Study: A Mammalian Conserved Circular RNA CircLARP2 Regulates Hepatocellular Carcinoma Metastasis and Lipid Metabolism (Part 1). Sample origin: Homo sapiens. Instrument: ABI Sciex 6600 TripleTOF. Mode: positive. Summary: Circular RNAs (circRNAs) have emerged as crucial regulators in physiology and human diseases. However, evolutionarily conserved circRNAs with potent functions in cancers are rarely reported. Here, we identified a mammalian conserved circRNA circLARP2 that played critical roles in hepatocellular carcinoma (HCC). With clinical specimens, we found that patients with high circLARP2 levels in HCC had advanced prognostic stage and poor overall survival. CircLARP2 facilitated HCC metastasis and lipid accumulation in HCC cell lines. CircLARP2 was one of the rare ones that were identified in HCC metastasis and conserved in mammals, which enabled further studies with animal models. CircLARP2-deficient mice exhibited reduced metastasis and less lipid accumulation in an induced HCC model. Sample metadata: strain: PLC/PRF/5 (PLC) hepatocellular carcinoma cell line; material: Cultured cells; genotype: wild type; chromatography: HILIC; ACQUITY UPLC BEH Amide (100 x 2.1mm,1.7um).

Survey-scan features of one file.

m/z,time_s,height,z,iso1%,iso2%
86.095,198,2.7e3,-,-,-
190.086,198,2.4e3,1,19,-
573.486,198,2.3e3,1,35,-
591.529,198,2.3e3,-,-,-
99.091,198,1.8e3,-,-,-
400.278,198,9.5e3,1,24,-
303.173,198,4.4e3,-,-,-
133.060,198,2.3e3,-,-,-
231.112,199,9.0e3,-,-,-
259.108,199,6.6e3,-,-,-
229.026,199,5.5e3,-,-,-
465.342,199,2.8e3,1,30,-
563.500,199,2.4e3,1,34,-
183.021,199,2.1e3,-,-,-
549.486,200,1.2e4,1,35,8
107.048,200,5.8e3,1,9,-
547.468,200,2.1e3,1,39,-
189.086,200,1.3e4,-,-,-
509.368,201,4.6e3,1,28,-
264.108,201,3.8e3,-,-,-
352.131,201,3.3e3,-,-,-
762.525,201,2.3e3,1,48,-
235.089,201,1.9e3,-,-,-
216.068,202,2.9e3,-,-,-
160.076,203,6.2e3,-,-,-
194.080,203,5.3e3,-,-,-
570.373,203,4.6e3,1,31,-
277.085,203,3.7e3,1,15,-
162.058,203,3.2e3,-,-,-
170.117,204,5.3e3,1,17,-
512.330,204,3.7e3,1,33,-
291.099,204,3.6e3,1,19,-
91.053,204,2.5e3,-,-,-
360.193,204,2.2e3,-,-,-
263.069,204,2.2e3,-,-,-
287.091,204,2.1e3,-,-,-
132.079,204,8.3e3,-,-,-
187.085,204,8.0e3,-,-,-
497.058,204,2.8e3,-,-,-
142.063,204,2.2e3,-,-,-
